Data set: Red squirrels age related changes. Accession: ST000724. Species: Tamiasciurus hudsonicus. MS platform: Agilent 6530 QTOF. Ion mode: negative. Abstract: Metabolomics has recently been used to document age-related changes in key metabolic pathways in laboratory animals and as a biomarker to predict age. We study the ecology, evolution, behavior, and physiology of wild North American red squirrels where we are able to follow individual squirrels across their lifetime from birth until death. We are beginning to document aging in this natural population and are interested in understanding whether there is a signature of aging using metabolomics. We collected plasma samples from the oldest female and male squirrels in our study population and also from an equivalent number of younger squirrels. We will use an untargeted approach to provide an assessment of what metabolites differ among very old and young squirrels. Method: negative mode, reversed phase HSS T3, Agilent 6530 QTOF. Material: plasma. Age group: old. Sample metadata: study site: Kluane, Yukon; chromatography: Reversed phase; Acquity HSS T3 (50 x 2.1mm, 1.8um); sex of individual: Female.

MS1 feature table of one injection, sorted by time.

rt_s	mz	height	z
1400	801.544	2.3e3	-
1400	717.503	2.3e3	1
1400	957.769	2.2e3	-
1400	447.349	2.1e3	-
1400	792.559	2.0e3	-
1400	824.540	1.9e3	1
1400	528.253	1.9e3	-
1400	459.214	1.8e3	-
1400	930.570	9.5e3	1
1400	695.506	7.6e3	1
1400	685.477	5.2e3	1
1400	756.519	3.9e3	1
1400	912.565	2.2e3	1
1400	833.552	2.0e3	-
1400	807.530	2.0e3	-
1400	998.561	1.9e3	-
1400	826.549	1.9e3	1
1400	867.585	1.8e3	-
1400	665.467	1.7e3	-
1401	609.422	6.1e3	1
1401	531.391	3.7e3	-
1401	848.554	2.9e3	-
1402	650.444	1.9e3	1
1402	467.331	1.7e3	1
1402	689.466	3.4e3	1
1403	297.280	5.9e3	1
1403	918.558	3.3e3	-
1403	813.525	2.6e3	-
1403	365.268	2.4e3	-
1403	426.210	1.7e3	-
1403	990.524	1.7e3	-
1405	929.558	7.3e3	-
1405	806.515	4.3e3	1
1405	820.563	2.6e3	-
1406	996.542	3.1e3	-
1407	832.552	5.0e3	1
1407	297.279	3.9e3	1
1407	470.233	3.7e3	1
1407	681.450	8.8e3	1
1407	423.347	3.6e3	1
1407	848.575	2.6e3	1
1407	770.529	2.3e3	1
1408	884.554	9.6e3	-
1408	876.564	5.3e3	1
1408	954.565	3.8e3	1
1408	457.233	1.8e3	-
1408	892.578	1.7e3	1
1408	828.545	2.9e3	1
1408	604.473	1.7e3	-
1409	614.500	3.9e3	1
1409	866.559	2.9e3	1
1409	661.446	2.3e3	-
1409	832.541	5.4e3	-
1409	910.551	4.4e3	1
1409	351.290	3.0e3	1
1409	477.357	2.6e3	1
1409	523.364	1.8e3	-
1410	462.370	3.1e3	-
1410	192.928	2.3e3	-
1410	513.337	1.8e3	-
1410	669.494	2.6e3	1
1410	460.355	1.8e3	-
1411	814.552	3.0e3	-
1411	716.490	2.5e3	-
1412	830.556	6.1e3	1
1412	890.596	2.9e3	1
1412	134.866	2.3e3	-
1412	348.946	1.7e3	-
1413	874.578	4.8e3	1
1413	930.568	7.0e3	1
1413	761.547	2.6e3	1
1413	697.518	2.5e3	1
1413	774.530	2.3e3	1
1413	355.322	2.1e3	1
1413	433.236	2.0e3	-
1413	998.558	1.8e3	-
1414	920.544	1.7e3	-
1414	607.390	4.0e3	1
1414	657.450	3.5e3	1
1414	760.545	3.1e3	-
1414	687.482	2.6e3	1
1414	597.359	2.1e3	1
1415	685.480	5.3e3	-
1416	695.510	1.0e4	1
1416	982.563	3.3e3	1
1416	758.537	8.6e3	1
1416	602.500	6.2e3	1
1416	592.471	2.6e3	1
1416	904.551	2.6e3	1
1416	782.535	2.1e3	1
1416	462.369	1.9e3	-
1417	461.363	2.3e3	-
1417	667.476	5.5e3	1
1417	778.566	3.9e3	1
1417	732.563	2.2e3	-
1417	497.340	2.2e3	1
1417	768.539	1.8e3	1
1418	928.555	5.5e3	1
1418	851.547	2.8e3	-
1418	814.557	2.7e3	1
